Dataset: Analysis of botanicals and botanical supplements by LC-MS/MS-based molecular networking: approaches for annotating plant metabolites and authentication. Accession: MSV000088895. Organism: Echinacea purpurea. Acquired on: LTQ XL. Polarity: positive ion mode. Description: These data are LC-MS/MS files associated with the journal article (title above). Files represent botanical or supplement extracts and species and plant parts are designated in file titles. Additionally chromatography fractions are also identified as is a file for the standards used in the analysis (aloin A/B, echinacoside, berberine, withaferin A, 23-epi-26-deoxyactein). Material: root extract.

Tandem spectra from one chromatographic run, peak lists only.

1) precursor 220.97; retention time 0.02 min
72.86 100
94.89 1
109.04 2
122.95 3
132.96 2
137.07 2
157.27 1
163.05 4
165.03 7
175.13 7
178.93 4
193.16 4
203.15 10
204.88 82
205.94 18
206.97 2
221.13 15

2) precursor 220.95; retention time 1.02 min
72.90 100
111.02 1
120.74 2
132.79 2
150.96 2
161.16 1
162.93 1
164.91 1
175.23 3
177.26 2
179.08 5
193.07 4
202.99 8
204.06 5
204.97 85
206.09 11
207.08 5
221.01 13

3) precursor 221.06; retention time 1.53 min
72.80 100
118.97 1
123.20 2
132.95 2
137.01 2
144.88 1
151.13 6
153.01 1
159.00 1
163.06 3
164.86 6
171.29 1
175.01 3
178.17 3
179.00 6
193.04 15
203.17 15
204.94 91
206.02 17
207.04 5
220.90 9

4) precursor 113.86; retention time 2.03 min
69.83 5
72.90 54
83.86 4
85.80 14
95.91 6
98.94 6
113.90 100

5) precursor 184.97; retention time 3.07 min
80.80 13
93.07 2
95.01 2
96.83 9
111.04 5
121.09 49
124.94 5
128.96 2
130.96 5
139.02 100
140.18 5
140.90 15
142.94 10
143.86 9
144.56 2
148.97 21
156.99 23
163.98 6
166.94 23
169.02 3
170.01 3
185.07 13

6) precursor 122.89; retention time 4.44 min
66.84 2
78.84 4
80.89 20
94.85 15
104.85 4
122.89 100

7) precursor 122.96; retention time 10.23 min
56.88 7
67.01 3
78.92 6
80.89 29
81.92 6
92.95 1
94.84 33
104.91 7
112.50 1
123.02 100

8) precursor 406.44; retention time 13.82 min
123.92 5
132.91 39
146.01 4
154.84 22
167.97 4
176.97 69
189.74 3
195.02 4
198.97 66
199.57 9
221.00 100
221.66 5
243.01 52
264.96 17
286.91 5
309.09 9
311.42 3
353.19 6
360.18 4
362.15 14
371.07 4
384.17 17

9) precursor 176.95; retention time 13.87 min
79.98 2
86.89 1
88.93 100
101.79 1
105.02 2
110.74 2
116.97 2
119.01 5
120.99 5
124.02 13
131.03 5
132.91 33
133.73 4
134.98 14
135.91 2
139.63 2
145.89 7
148.89 17
155.00 10
158.95 23
161.99 1
168.21 5

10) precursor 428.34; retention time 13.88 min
132.95 30
146.04 7
154.93 19
177.01 50
185.12 6
186.03 5
195.06 7
199.09 100
221.03 75
239.06 4
243.15 49
265.05 20
286.88 5
309.13 8
353.07 13
356.19 5
362.24 11
375.31 3
384.28 18
400.24 4
406.13 20
410.23 5

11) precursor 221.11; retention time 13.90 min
79.87 3
88.81 10
101.90 6
123.12 2
124.03 13
132.90 66
135.09 3
145.92 7
150.97 2
155.01 66
161.02 6
163.07 3
164.85 2
167.95 5
174.89 5
176.93 100
178.95 3
180.04 2
193.16 4
198.79 2
203.01 9
206.07 3

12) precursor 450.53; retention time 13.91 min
132.95 41
155.03 23
168.33 9
176.92 91
199.04 67
220.98 100
221.97 9
238.99 15
243.09 63
264.89 14
308.83 25
327.18 11
340.37 14
353.21 13
371.44 23
384.22 11
389.45 13
396.99 9
406.20 45
421.35 8
428.22 60
441.27 17

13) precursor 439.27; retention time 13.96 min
132.98 18
143.96 21
165.92 44
177.03 12
188.07 68
209.11 8
210.09 100
221.09 10
222.16 9
232.16 100
254.06 43
261.21 22
276.11 23
298.06 9
309.10 6
331.10 8
335.32 8
351.22 7
395.24 38
417.33 28
421.32 10
430.43 12

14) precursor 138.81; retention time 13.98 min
54.76 2
78.89 7
81.00 2
82.81 3
92.90 17
94.99 21
96.82 92
97.85 20
106.98 1
110.13 14
110.99 54
117.77 3
118.42 1
120.94 100
123.04 2
139.02 58

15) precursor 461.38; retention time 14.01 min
133.10 11
143.98 14
165.85 38
177.14 19
188.01 67
210.03 100
217.22 6
221.02 7
231.92 95
232.73 6
253.27 12
254.07 43
261.18 10
265.03 6
276.10 24
305.19 6
309.33 6
417.17 30
439.26 35
439.98 5
443.25 11
452.46 12

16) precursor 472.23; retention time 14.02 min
133.02 18
154.86 17
176.92 74
199.00 42
211.20 8
221.09 100
238.99 4
243.06 19
264.98 38
283.15 8
292.83 4
309.12 4
353.17 11
384.17 6
416.12 4
428.31 4
436.03 13
437.11 7
444.11 10
450.38 39
454.14 10
463.46 11

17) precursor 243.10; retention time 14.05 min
89.09 1
101.87 2
123.91 1
132.96 5
147.26 1
154.98 16
159.18 1
168.02 1
168.99 1
173.05 2
177.01 28
184.85 1
187.06 4
196.86 3
198.99 100
201.08 1
207.27 1
214.25 2
215.17 3
224.87 8

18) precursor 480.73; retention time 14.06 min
155.02 4
177.03 16
199.12 10
207.48 3
221.07 27
229.65 14
243.14 19
251.60 10
265.13 14
273.54 4
295.48 4
309.19 6
331.04 6
353.26 5
397.27 5
406.39 4
428.16 13
436.75 4
450.35 10
458.64 8
463.04 4
472.18 100

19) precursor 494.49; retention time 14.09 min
154.94 23
169.00 15
176.89 30
199.09 84
220.90 100
243.10 42
243.88 20
264.98 37
293.16 20
308.03 21
333.49 27
353.12 31
397.39 16
418.24 15
458.74 22
472.31 24
472.93 16
476.14 100
477.42 22
478.32 22
485.24 63
486.35 17

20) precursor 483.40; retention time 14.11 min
165.90 19
177.06 16
188.06 78
209.03 12
209.91 68
221.13 7
230.17 7
231.16 6
232.06 100
254.03 71
261.15 17
275.99 8
287.33 6
305.09 8
325.32 12
393.24 8
395.20 7
423.42 6
439.35 41
461.34 34
463.78 6
465.12 13

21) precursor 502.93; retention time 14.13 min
155.13 8
176.85 13
199.07 12
207.51 8
221.03 27
229.60 12
239.14 6
243.04 21
251.65 14
265.06 17
273.64 7
281.09 9
287.02 5
295.60 5
309.06 7
414.92 8
450.21 6
458.97 12
472.29 36
480.62 16
485.22 6
494.35 100

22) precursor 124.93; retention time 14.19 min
68.80 3
78.89 1
80.92 5
82.88 8
96.92 30
104.92 1
106.95 100
125.05 10

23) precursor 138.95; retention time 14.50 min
56.89 1
68.90 2
79.00 3
80.94 3
82.78 3
90.67 2
93.01 6
94.87 15
96.87 54
97.84 14
110.96 37
117.74 3
118.49 2
121.01 100
127.10 4
138.82 26

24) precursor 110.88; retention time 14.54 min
54.90 8
66.87 6
68.73 45
80.87 2
82.85 79
89.81 43
90.42 72
91.84 2
92.95 56
94.05 1
99.23 6
101.37 3
110.91 100

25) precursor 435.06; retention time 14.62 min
150.08 1
224.24 6
225.14 14
243.07 3
268.98 6
287.09 10
317.25 11
326.88 1
331.20 2
343.11 42
361.03 86
417.16 100

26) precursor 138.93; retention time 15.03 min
68.77 2
78.92 1
80.91 6
82.89 2
92.89 13
94.88 24
96.91 73
97.84 21
108.96 2
110.42 8
111.03 30
120.94 100
139.02 32

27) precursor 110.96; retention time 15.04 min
54.90 9
66.90 7
68.91 54
81.18 3
82.93 58
90.11 51
91.06 1
92.95 48
98.67 3
99.40 7
110.92 100

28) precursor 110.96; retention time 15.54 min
54.93 14
56.72 3
66.87 2
68.85 52
82.86 84
85.15 3
90.18 84
90.90 5
92.92 74
99.34 16
110.96 100

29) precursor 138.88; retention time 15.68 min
68.88 4
78.88 3
80.80 9
82.65 2
92.89 9
94.86 25
96.89 81
97.85 18
98.81 2
104.94 2
106.91 1
108.82 1
109.90 3
110.97 46
118.32 8
120.96 100
122.97 2
139.02 18

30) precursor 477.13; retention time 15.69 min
149.97 1
224.09 1
225.00 7
243.02 1
268.98 4
287.07 7
317.07 12
343.05 27
359.20 3
361.08 18
385.29 37
403.09 5
459.22 100
